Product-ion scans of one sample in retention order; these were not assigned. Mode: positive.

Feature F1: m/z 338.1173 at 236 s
strong (>30%): 97.062 105.034 165.159 169.058 177.080 209.052 214.079 221.157 222.073 255.121 286.125 294.022 295.094 296.034 308.887 313.095 335.959 336.178

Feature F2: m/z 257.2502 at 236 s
strong (>30%): 105.033 163.075
medium (5-30%): 111.045 125.096 129.088 164.080 164.990 169.110 180.078 192.153 212.204 238.124 238.176 239.127 242.148 245.091 246.100 255.125

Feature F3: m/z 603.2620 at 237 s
strong (>30%): 365.134
medium (5-30%): 261.108 262.109 366.137 367.150
weak (<5%): 179.007 219.118 253.143 266.096 309.044 311.191 367.143 388.039 391.187 399.251 433.177 434.221 469.788

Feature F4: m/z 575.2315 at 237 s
strong (>30%): 261.109 337.104 338.109
medium (5-30%): 107.092 178.996 181.125 193.124 221.139 262.120 290.155 295.213 339.113 365.120 365.146 366.136 449.202 531.285 562.774

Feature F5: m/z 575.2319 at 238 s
strong (>30%): 261.106 337.105
medium (5-30%): 105.034 335.041 337.156 338.105 340.069 358.086 365.128 516.203 532.304
weak (<5%): 133.063 185.010 209.076 241.141 262.101 310.059 460.150

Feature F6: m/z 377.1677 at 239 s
strong (>30%): 258.101
medium (5-30%): 105.034 139.044 197.011 209.066 220.061 239.110 249.101 255.045 259.097 260.120 277.076 289.177 295.084 295.189 357.239 360.244 361.241

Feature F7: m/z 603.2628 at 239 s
strong (>30%): 261.110 365.135 366.138
medium (5-30%): 263.110 363.171
weak (<5%): 125.063 132.976 135.119 190.121 197.043 199.125 208.972 257.174 367.206 429.123 483.191 581.330 599.521

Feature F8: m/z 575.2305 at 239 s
strong (>30%): 261.109 337.104
medium (5-30%): 105.034 117.069 121.103 160.993 181.021 195.119 196.131 197.014 262.110 313.088 338.107 340.076 358.077 531.297 537.313 564.284

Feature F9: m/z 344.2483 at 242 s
strong (>30%): 105.034 163.076
medium (5-30%): 105.078 106.035 109.111 127.112 135.089 153.116 164.081 207.051 209.153 215.179 251.196 252.202 280.234 326.233 327.237 344.248

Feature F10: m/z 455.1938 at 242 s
strong (>30%): 105.034 109.064 122.037 123.041 124.077 128.105 160.997 209.038 215.040 261.105 262.115 278.196 303.169 312.054 358.194 383.283 452.279 453.207

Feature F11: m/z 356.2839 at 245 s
strong (>30%): 356.279
medium (5-30%): 105.068 117.003 121.066 123.116 127.072 147.123 163.077 167.107 193.053 201.122 258.099 267.128 295.292 297.061 319.165 340.134 353.236

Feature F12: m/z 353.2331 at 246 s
strong (>30%): 353.230
medium (5-30%): 165.062 197.121 199.075 233.134 235.078 246.088 251.123 256.075 333.137 333.213 351.208
weak (<5%): 140.142 183.138 240.138 289.113 307.177 319.190

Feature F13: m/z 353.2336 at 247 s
strong (>30%): 353.230
medium (5-30%): 121.099 135.075 135.115 168.952 185.156 194.065 199.145 211.081 213.123 235.133 245.091 261.224 291.192 307.227 311.160 328.176 351.215

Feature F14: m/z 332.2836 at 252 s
strong (>30%): 149.060
medium (5-30%): 105.035 106.036 116.067 131.084 150.063 175.109 185.113 201.007 209.116 233.104 267.099 267.164 287.721 297.226 305.159 314.268 315.216

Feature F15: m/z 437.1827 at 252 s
strong (>30%): 377.152 437.176
medium (5-30%): 106.041 131.089 181.058 189.054 223.131 228.097 231.773 235.131 237.101 245.022 295.145 317.132 374.185 378.157 435.233 435.267

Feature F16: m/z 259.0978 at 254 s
strong (>30%): 259.094
medium (5-30%): 217.089 245.109 257.244
weak (<5%): 97.066 98.066 103.078 106.032 106.974 107.032 118.095 125.095 129.088 137.056 145.025 227.091 242.251 243.137

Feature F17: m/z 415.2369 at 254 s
strong (>30%): 415.233
medium (5-30%): 97.103 146.092 152.074 158.089 165.075 171.100 189.116 201.125 226.051 227.127 240.117 291.121 301.191 363.250 365.212 395.276 397.224

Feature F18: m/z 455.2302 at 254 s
strong (>30%): 455.225
medium (5-30%): 239.125
weak (<5%): 97.103 105.070 175.020 211.095 227.127 229.126 239.076 267.126 345.125 360.738 368.118 395.825 397.209 401.182 416.234 453.200

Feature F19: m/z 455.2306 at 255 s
strong (>30%): 455.225
medium (5-30%): 157.085 175.057 183.100 239.125 253.140 273.105 277.182 293.181 305.103 375.070 391.159 400.746 415.710 438.145 448.789 452.240 453.212

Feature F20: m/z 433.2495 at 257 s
strong (>30%): 227.128 245.137 415.233
medium (5-30%): 107.086 117.067 125.098 135.080 143.104 171.099 189.110 228.131 246.142 269.114 397.221 398.230 416.236 417.237 433.253

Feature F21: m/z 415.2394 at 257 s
strong (>30%): 113.975 167.071 172.107 181.130 189.114 193.124 195.136 206.999 215.122 227.128 231.143 245.137 272.130 289.119 379.148 397.220 413.157 413.211

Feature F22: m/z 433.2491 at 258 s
strong (>30%): 227.128 245.139 415.230
medium (5-30%): 97.064 111.081 119.050 209.118 228.132 246.143 259.155 277.167 365.132 397.219 398.227 416.047 416.235 417.061 433.254

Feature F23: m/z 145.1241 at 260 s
strong (>30%): 103.075 145.122
medium (5-30%): 97.064 104.076 105.080 109.099 110.111 115.074 117.089 128.114 129.054 143.108

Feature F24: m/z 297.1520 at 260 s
strong (>30%): 107.048
medium (5-30%): 106.855 108.053 121.103 133.065 156.117 163.073 169.203 191.107 221.121 239.236 251.116 257.245 263.175 276.086
weak (<5%): 95.086 134.066 136.119

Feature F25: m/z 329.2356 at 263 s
strong (>30%): 149.058 293.212
medium (5-30%): 105.009 155.110 157.085 157.118 167.086 171.103 192.091 206.164 211.133 228.040 236.813 238.035 265.224 275.200 298.231 327.161

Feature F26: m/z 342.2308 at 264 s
strong (>30%): 163.075
medium (5-30%): 105.035 164.078 171.097 172.101 174.100 193.158 228.123 249.181 267.190 268.193 291.197 340.183
weak (<5%): 125.136 137.098 163.106 189.109 324.702

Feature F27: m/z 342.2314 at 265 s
strong (>30%): 105.033 163.074 249.186
medium (5-30%): 125.094 153.087 164.079 171.101 182.114 189.109 193.159 228.125 250.182 267.196 268.190 296.218 324.218 325.220 327.211

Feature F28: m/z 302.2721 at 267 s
strong (>30%): 266.247
medium (5-30%): 93.053 125.092 149.056 156.176 174.082 183.103 183.174 200.202 236.236 246.223 248.176 248.231 249.226 264.227 265.235 267.248 284.260

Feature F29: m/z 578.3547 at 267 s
strong (>30%): 102.068 124.080 133.085 146.093 155.098 177.111 199.124 221.137
medium (5-30%): 117.092 134.091 166.089 168.107 175.092 188.104 190.119 243.149 254.143 265.162

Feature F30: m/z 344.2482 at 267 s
strong (>30%): 163.075
medium (5-30%): 105.035 106.038 123.078 154.129 169.089 205.061 215.177 227.029 233.158 282.247 283.112 291.191 303.203 305.173 315.142 324.143 326.238

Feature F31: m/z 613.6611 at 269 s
strong (>30%): 124.081 133.086 146.094 155.098 177.112 221.137
medium (5-30%): 102.066 144.077 168.107 175.096 178.115 188.102 190.120 199.125 212.133 243.151 265.166 309.194

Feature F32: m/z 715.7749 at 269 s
strong (>30%): 133.085 146.093 155.099 177.112 199.125 221.139 243.151
medium (5-30%): 102.068 124.080 161.118 168.108 178.115 190.117 210.114 219.123 222.140 232.131 353.213

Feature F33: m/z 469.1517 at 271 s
strong (>30%): 469.146
medium (5-30%): 101.063 102.065 103.072 121.066 124.080 155.101 178.111 210.120 234.189 237.073 399.243 459.749 466.343 467.259
weak (<5%): 133.093 209.122 261.103

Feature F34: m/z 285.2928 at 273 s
strong (>30%): 106.089 240.233 243.228
medium (5-30%): 113.055 125.054 125.098 132.053 159.040 160.073 179.033 179.081 182.106 207.142 241.240 247.243 262.025 283.156 283.189

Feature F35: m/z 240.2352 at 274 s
strong (>30%): 240.232
medium (5-30%): 105.033 163.076 183.174
weak (<5%): 97.107 106.034 149.044 164.204 176.811 179.180 183.135 195.050 197.082 205.188 220.034 220.203 221.006 238.140

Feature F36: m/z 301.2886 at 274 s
strong (>30%): 240.232
medium (5-30%): 95.087 107.015 121.100 125.134 137.133 141.098 207.171 221.192 229.159 241.144 241.237 242.216 255.248 258.259 265.214 281.052 281.092

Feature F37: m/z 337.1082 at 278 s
strong (>30%): 337.105
medium (5-30%): 335.185 335.219
weak (<5%): 107.044 119.087 129.070 137.091 215.011 247.140 264.072 279.896 281.195 293.184 297.116 297.225 299.190 319.106 335.310

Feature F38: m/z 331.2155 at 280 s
strong (>30%): 149.060 171.100 189.113
medium (5-30%): 97.066 105.033 125.098 135.119 150.063 155.104 172.117 177.168 219.964 231.092 277.214 279.201 295.195 295.240 313.201

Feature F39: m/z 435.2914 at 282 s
strong (>30%): 105.068 121.061 132.992 139.053 139.091 173.123 212.108 235.084 243.108 249.170 267.082 291.192 327.218 392.978 403.245 419.208 433.255 433.289

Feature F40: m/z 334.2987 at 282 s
strong (>30%): 105.032 149.061
medium (5-30%): 123.082 150.065 160.987 176.074 187.096 243.205 245.231 279.197 280.202 283.099 287.148 301.098 316.282 317.210 317.280 332.199

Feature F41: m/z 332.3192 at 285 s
strong (>30%): 149.060
medium (5-30%): 105.033 106.034 111.085 113.026 126.088 132.099 150.061 165.978 167.001 185.056 185.113 185.901 216.071 270.273 278.232 295.230 313.211

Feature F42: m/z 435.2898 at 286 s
strong (>30%): 139.049 330.189 417.267 433.251
medium (5-30%): 92.058 93.047 105.070 123.074 185.792 214.102 233.078 249.131 265.130 349.185 370.150 392.170 397.108 409.249

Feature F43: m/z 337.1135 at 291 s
strong (>30%): 210.905 280.264 318.228 334.293 335.215 335.291
medium (5-30%): 100.078 119.087 120.000 151.041 229.119 253.159 264.069 275.196 292.235 295.193 317.168 327.136

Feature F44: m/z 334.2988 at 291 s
strong (>30%): 105.033 149.061 316.285 334.295
medium (5-30%): 150.065 181.120 199.148 237.067 253.216 270.290 277.861 280.173 280.229 280.265 283.133 298.284 301.229 332.313

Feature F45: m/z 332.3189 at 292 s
strong (>30%): 149.060 332.316
medium (5-30%): 91.054 105.034 127.121 151.067 183.106 233.116 260.180 270.277 295.275 327.215
weak (<5%): 124.969 150.062 192.178 227.053 279.231 297.202

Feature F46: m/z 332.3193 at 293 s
strong (>30%): 149.060 270.278 332.316
medium (5-30%): 105.033 106.037 121.096 142.095 150.061 155.029 199.120 202.184 214.094 225.764 282.086 283.173 289.211 294.275 297.208

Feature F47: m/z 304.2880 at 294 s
strong (>30%): 304.285
medium (5-30%): 256.263 268.262 286.271 287.276
weak (<5%): 113.063 123.076 135.082 155.110 181.157 190.116 205.169 216.975 221.157 248.148 251.189 261.111 285.268

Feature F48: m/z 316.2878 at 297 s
strong (>30%): 149.060 298.274 316.285
medium (5-30%): 105.034 106.039 126.099 135.999 150.066 177.088 254.248 263.234 280.263 281.267 299.277
weak (<5%): 148.017 152.016 171.104 245.223

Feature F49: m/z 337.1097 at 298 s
strong (>30%): 337.105
medium (5-30%): 326.180 335.217
weak (<5%): 97.967 105.032 105.072 150.065 192.067 225.104 234.076 253.020 286.024 297.064 298.148 303.182 315.181 322.245 335.070

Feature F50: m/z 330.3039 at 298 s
strong (>30%): 149.059 294.278
medium (5-30%): 105.035 107.071 150.066 171.098 228.217 262.256 264.265 265.265 275.201 277.253 292.266 295.227 295.280 312.289 313.293 318.196

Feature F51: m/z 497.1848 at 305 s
strong (>30%): 135.117 149.134 203.104 226.152 232.048 237.186 261.110 263.123 338.160 340.824 377.218 423.355 427.316 439.257 447.303 479.247 482.373 490.271

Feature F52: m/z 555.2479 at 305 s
strong (>30%): 555.242
medium (5-30%): 133.104 177.136 196.112 199.119 204.012 209.035 213.056 215.098 227.124 299.203 331.187 338.109 353.198 402.722 435.188 495.222 532.970

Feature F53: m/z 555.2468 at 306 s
strong (>30%): 555.240
medium (5-30%): 119.090 131.086 137.133 141.114 171.133 175.144 234.965 257.155 321.107 326.201 355.148 364.142 406.747 495.212 496.224 517.271 522.242

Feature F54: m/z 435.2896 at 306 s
strong (>30%): 435.285
medium (5-30%): 121.039 141.962 149.066 155.073 167.112 177.091 191.173 192.079 233.070 259.129 271.068 279.188 329.655 350.171 351.187 417.268 418.272

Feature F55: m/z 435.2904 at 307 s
strong (>30%): 435.287
medium (5-30%): 119.088 417.277
weak (<5%): 113.062 135.110 147.063 195.014 196.017 209.038 225.119 228.169 283.128 285.036 286.162 295.101 308.138 396.221 433.243

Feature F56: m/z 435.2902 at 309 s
strong (>30%): 119.087 121.041 281.134 435.285
medium (5-30%): 93.043 98.985 120.088 133.061 135.081 138.063 139.046 143.111 165.090 171.107 293.170 372.209 415.213 417.276

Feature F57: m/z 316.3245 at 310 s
strong (>30%): 149.058 316.321
medium (5-30%): 105.034 106.086 125.096 177.099 205.004 261.217 279.233 282.279 300.290
weak (<5%): 106.036 150.060 169.123 228.070 252.262 254.147 314.324

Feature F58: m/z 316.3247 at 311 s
strong (>30%): 316.320
medium (5-30%): 105.035 106.087 149.059
weak (<5%): 88.081 99.047 141.117 150.064 179.142 221.027 249.927 259.132 268.267 281.249 296.236 297.277 298.111 303.189

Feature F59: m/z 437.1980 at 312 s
strong (>30%): 121.038 435.283
medium (5-30%): 93.066 114.055 117.067 119.087 122.044 141.127 178.090 243.099 265.140 307.135 310.118 310.151 353.169 378.204 421.348 435.203

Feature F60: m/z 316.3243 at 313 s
strong (>30%): 316.321
medium (5-30%): 149.060
weak (<5%): 105.034 106.085 150.062 151.071 165.049 175.910 211.243 218.127 237.085 252.277 280.232 292.129 293.150 298.310 299.193 300.288

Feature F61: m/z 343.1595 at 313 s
strong (>30%): 105.034 163.075 308.294
medium (5-30%): 110.104 123.120 225.216 232.139 240.098 242.244 243.109 259.065 259.171 276.270 278.284 291.271 309.296 326.307 341.250

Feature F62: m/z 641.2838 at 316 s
strong (>30%): 641.278
medium (5-30%): 117.073 121.109 129.068 145.101 168.111 169.115 212.143 219.183 254.138 295.194 337.105 337.203 401.193 495.767 581.275 625.875 636.686

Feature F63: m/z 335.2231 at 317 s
strong (>30%): 335.220
medium (5-30%): 95.043 111.085 120.079 131.050 149.060 150.062 150.134 217.083 263.088 274.220 283.102 293.100 295.094 297.115 299.203 317.310 333.203

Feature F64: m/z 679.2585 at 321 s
strong (>30%): 337.104 365.135
medium (5-30%): 338.108 366.140 367.134
weak (<5%): 105.032 106.037 164.075 220.976 221.136 287.071 361.676 387.221 474.783 478.190 488.687 496.671 525.186

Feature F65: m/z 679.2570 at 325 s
strong (>30%): 337.104 365.135
medium (5-30%): 338.108 366.141 367.137
weak (<5%): 105.030 105.068 149.134 271.150 285.080 285.953 314.211 338.244 408.176 523.697 627.155 636.315 676.951

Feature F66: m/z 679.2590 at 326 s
strong (>30%): 337.106 365.136 366.139
medium (5-30%): 105.036 118.072 163.081 210.164 221.130 255.198 337.170 338.107 365.199 367.140 371.241 635.308 662.348 676.410 677.440

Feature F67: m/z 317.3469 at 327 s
strong (>30%): 105.034 149.059
medium (5-30%): 106.037 111.118 121.101 137.095 137.133 139.113 141.131 147.119 150.062 156.112 175.156 179.142 245.226 263.238 279.228 281.249

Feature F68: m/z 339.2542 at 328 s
strong (>30%): 337.105
weak (<5%): 141.961 213.100 247.121 337.228

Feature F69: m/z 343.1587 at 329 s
strong (>30%): 105.033 163.075
medium (5-30%): 106.044 107.085 124.017 125.129 153.089 155.066 164.079 192.945 213.108 224.106 225.212 245.016 278.123 316.690 340.916 341.269

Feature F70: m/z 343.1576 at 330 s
strong (>30%): 105.033 163.075
medium (5-30%): 106.050 164.079
weak (<5%): 109.065 140.000 141.955 149.059 150.980 162.859 163.148 191.038 221.145 279.231 283.029 315.880 329.203 341.260

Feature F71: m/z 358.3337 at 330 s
strong (>30%): 105.033 163.076
medium (5-30%): 95.086 110.056 118.068 152.055 164.080 167.109 177.165 183.135 196.140 215.063 271.235 321.239 322.309 333.304 335.194 340.336

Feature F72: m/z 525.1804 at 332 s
strong (>30%): 525.173
medium (5-30%): 123.080 177.083 197.116 289.042 295.196 491.399 505.350 508.493 514.781 523.256 523.322
weak (<5%): 221.071 241.085 287.145 321.214 498.490 511.398

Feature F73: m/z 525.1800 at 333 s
strong (>30%): 124.079 133.086 145.063 145.104 157.085 159.126 173.131 204.976 207.071 240.135 266.076 289.180 353.187 355.193 363.247 364.210 375.240 499.498

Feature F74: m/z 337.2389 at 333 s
strong (>30%): 337.235
medium (5-30%): 127.108 195.100 208.116 211.171 237.104 241.138 283.092 293.183 293.218 299.183 300.081 300.874 333.053 335.217

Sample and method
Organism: Homo sapiens
Acquired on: maXis
Material: skin swab
Title: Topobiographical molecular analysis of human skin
